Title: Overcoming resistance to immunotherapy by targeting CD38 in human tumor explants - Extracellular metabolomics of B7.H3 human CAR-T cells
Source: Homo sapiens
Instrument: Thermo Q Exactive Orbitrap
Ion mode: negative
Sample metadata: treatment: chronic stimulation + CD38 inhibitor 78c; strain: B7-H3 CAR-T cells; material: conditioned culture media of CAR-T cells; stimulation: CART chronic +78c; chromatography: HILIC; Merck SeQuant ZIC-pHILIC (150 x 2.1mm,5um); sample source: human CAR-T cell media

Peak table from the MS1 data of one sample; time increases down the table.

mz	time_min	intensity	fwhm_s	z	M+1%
321.063	9.78	5.0e5	16	-	-
248.041	9.78	3.9e5	10	-	-
427.035	9.78	3.8e5	18	-	-
303.051	9.78	3.7e5	9	-	-
351.074	9.78	3.3e5	10	-	-
266.998	9.78	3.1e5	15	-	-
279.072	9.78	2.7e5	22	-	-
198.040	9.78	2.6e5	15	-	-
214.048	9.80	2.7e6	10	-	-
391.032	9.80	2.3e6	13	1	15
108.042	9.80	1.0e6	12	-	-
360.055	9.80	6.0e5	13	1	26
215.019	9.80	5.9e5	22	-	-
77.028	9.80	5.1e5	14	-	-
240.062	9.80	4.2e5	10	-	-
377.072	9.80	4.1e5	20	-	-
389.985	9.80	3.4e5	22	-	-
298.054	9.80	2.9e5	8	-	-
432.089	9.80	2.7e5	8	-	-
372.970	9.81	2.0e6	25	1	14
363.037	9.81	1.4e6	14	-	-
305.051	9.81	1.4e6	24	-	-
321.046	9.81	9.9e5	18	1	16
409.042	9.81	8.3e5	12	-	-
391.088	9.81	8.3e5	20	-	-
141.019	9.81	8.0e5	38	-	-
390.036	9.81	6.8e5	14	-	-
261.061	9.81	6.4e5	36	-	-
292.067	9.81	5.8e5	16	-	-
351.104	9.81	4.7e5	14	-	-
351.037	9.81	4.2e5	14	-	-
533.135	9.81	3.9e5	12	-	-
163.113	9.81	3.6e5	76	-	-
505.012	9.81	2.8e5	15	-	-
319.078	9.83	1.8e6	13	1	9
410.093	9.83	1.1e6	13	-	-
229.082	9.83	7.2e5	11	-	-
371.974	9.83	6.0e5	26	-	-
488.161	9.83	5.0e5	12	-	-
320.061	9.83	4.8e5	16	-	-
344.975	9.83	4.3e5	16	-	-
314.965	9.83	3.7e5	21	-	-
205.035	9.83	3.7e5	18	-	-
405.067	9.83	3.1e5	20	-	-
346.058	9.83	2.9e5	8	-	-
213.016	9.83	2.8e5	15	-	-
320.011	9.83	2.7e5	12	-	-
275.088	9.83	2.6e5	26	-	-
409.098	9.85	1.3e6	18	-	-
246.061	9.85	7.8e5	13	-	-
276.072	9.85	7.0e5	12	-	-
232.082	9.85	5.9e5	12	-	-
333.046	9.85	4.5e5	21	-	-
187.024	9.85	4.4e5	24	-	-
321.094	9.85	4.2e5	9	-	-
249.061	9.85	3.9e5	16	-	-
461.073	9.85	3.4e5	33	-	-
262.056	9.85	3.0e5	29	-	-
375.019	9.85	2.6e5	9	-	-
290.051	9.87	1.5e6	12	1	16
353.036	9.87	6.9e5	10	-	-
186.025	9.87	4.4e5	13	-	-
228.051	9.87	4.2e5	14	-	-
172.061	9.87	4.1e5	10	-	-
329.111	9.87	4.0e5	7	-	-
151.056	9.87	3.7e5	10	-	-
337.062	9.89	2.3e6	12	1	9
331.055	9.89	7.4e5	10	-	-
134.049	9.89	6.7e5	10	-	-
107.066	9.89	6.2e5	10	-	-
359.044	9.89	6.1e5	13	-	-
218.067	9.89	5.0e5	18	-	-
231.014	9.89	3.9e5	16	-	-
297.022	9.91	2.5e6	10	1	9
146.040	9.91	1.7e6	10	-	-
275.040	9.91	1.5e6	31	1	12
216.051	9.91	7.6e5	17	-	-
407.178	9.91	7.2e5	13	-	-
182.058	9.91	7.1e5	12	-	-
184.001	9.91	6.6e5	12	-	-
343.123	9.91	5.7e5	8	-	-
293.099	9.91	5.4e5	14	-	-
250.019	9.91	5.3e5	13	-	-
244.059	9.91	4.1e5	14	-	-
247.093	9.91	3.7e5	14	-	-
132.086	9.91	3.3e5	8	-	-
321.141	9.91	3.2e5	8	-	-
146.029	9.91	3.0e5	8	-	-
242.961	9.91	2.6e5	58	-	-
186.040	9.93	1.9e6	10	-	-
265.056	9.93	5.7e5	26	-	-
274.056	9.93	4.1e5	20	-	-
103.999	9.93	3.5e5	71	-	-
202.072	9.93	2.8e5	13	-	-
208.020	9.93	2.6e5	14	-	-
244.046	9.93	2.6e5	21	-	-
450.948	9.95	3.7e5	22	-	-
239.114	9.95	2.8e5	8	-	-
152.035	9.95	2.6e5	37	-	-
301.065	9.97	2.4e6	6	1	12
189.040	9.97	6.5e5	12	-	-
254.030	9.97	4.7e5	16	-	-
331.047	9.97	4.0e5	26	-	-
132.023	9.97	4.0e5	12	-	-
257.125	9.97	3.8e5	14	-	-
271.056	9.97	3.0e5	12	-	-
283.104	9.97	2.9e5	9	-	-
300.048	9.99	5.7e5	12	-	-
323.047	9.99	5.1e5	7	-	-
267.072	9.99	4.6e5	12	-	-
115.076	9.99	2.9e5	190	-	-
132.024	10.01	7.1e5	9	-	-
433.079	10.01	3.9e5	24	-	-
335.062	10.01	3.7e5	18	-	-
202.035	10.03	2.3e6	13	1	9
114.019	10.03	1.9e6	7	1	5
160.061	10.03	1.3e6	12	-	-
132.041	10.03	8.6e5	12	-	-
270.988	10.03	7.0e5	13	-	-
236.003	10.03	3.6e5	9	-	-
302.051	10.03	3.2e5	40	-	-
278.051	10.03	2.7e5	14	-	-
156.030	10.03	2.7e5	28	-	-
175.047	10.04	1.5e6	10	-	-
411.058	10.04	7.0e5	14	-	-
346.039	10.04	5.0e5	10	-	-
303.023	10.04	4.4e5	8	-	-
276.036	10.04	4.3e5	10	-	-
292.060	10.04	4.3e5	8	-	-
442.069	10.04	4.1e5	8	-	-
330.066	10.04	4.1e5	9	-	-
188.056	10.06	6.1e5	20	-	-
201.051	10.06	5.4e5	12	-	-
133.027	10.06	5.1e5	10	-	-
212.020	10.06	5.0e5	12	-	-
309.031	10.06	4.5e5	9	-	-
169.986	10.06	3.8e5	12	-	-
117.036	10.06	3.4e5	35	-	-
193.061	10.06	2.9e5	12	-	-
214.035	10.06	2.8e5	10	-	-
368.021	10.06	2.6e5	7	-	-
232.046	10.08	5.7e5	28	-	-
102.019	10.08	4.7e5	28	-	-
199.024	10.08	4.4e5	27	-	-
224.023	10.08	4.4e5	10	-	-
474.146	10.08	4.1e5	12	-	-
171.006	10.10	2.4e6	9	-	-
144.006	10.10	5.5e5	37	-	-
477.069	10.10	4.2e5	14	-	-
283.067	10.10	3.1e5	20	-	-
474.095	10.10	2.8e5	8	-	-
319.076	10.12	2.6e6	9	1	13
160.025	10.12	2.5e6	36	1	7
363.073	10.12	1.9e6	18	-	-
395.063	10.12	1.2e6	32	1	14
336.074	10.12	4.7e5	12	-	-
259.056	10.12	4.5e5	9	-	-
306.063	10.12	4.1e5	9	-	-
377.053	10.12	3.7e5	27	-	-
394.067	10.12	3.5e5	12	-	-
381.030	10.12	3.2e5	23	-	-
338.090	10.12	3.2e5	12	-	-
275.135	10.12	3.0e5	12	-	-
333.074	10.12	2.9e5	10	-	-
335.090	10.12	2.8e5	10	-	-
336.110	10.14	2.3e6	10	-	-
229.011	10.14	8.2e5	10	-	-
285.095	10.14	3.2e5	13	-	-
291.083	10.16	4.0e5	21	-	-
164.049	10.18	4.4e5	17	-	-
190.018	10.18	3.7e5	15	-	-
122.024	10.20	2.3e6	10	1	7
172.958	10.20	1.9e6	69	-	-
308.098	10.20	1.3e6	10	1	11
256.046	10.20	9.6e5	12	1	15
162.040	10.20	5.3e5	38	-	-
232.924	10.20	5.0e5	30	-	-
248.077	10.20	4.4e5	10	-	-
352.105	10.20	4.3e5	17	-	-
251.051	10.20	4.0e5	14	-	-
364.985	10.20	3.2e5	14	-	-
338.021	10.20	3.2e5	9	-	-
345.011	10.20	3.0e5	17	-	-
267.033	10.22	6.5e5	16	-	-
329.120	10.22	4.1e5	13	-	-
279.083	10.22	3.9e5	10	-	-
202.012	10.22	2.7e5	14	-	-
346.007	10.24	1.1e6	16	-	-
112.040	10.24	9.3e5	20	-	-
127.999	10.24	9.0e5	44	-	-
243.014	10.24	3.6e5	13	-	-
351.102	10.26	2.1e6	12	-	-
268.030	10.26	2.1e6	17	-	-
190.052	10.26	4.0e5	18	-	-
193.035	10.26	3.8e5	15	-	-
538.147	10.26	2.9e5	9	-	-
367.075	10.26	2.7e5	18	-	-
186.038	10.28	2.0e6	14	1	11
322.044	10.28	1.9e6	16	-	-
253.032	10.28	1.3e6	10	-	-
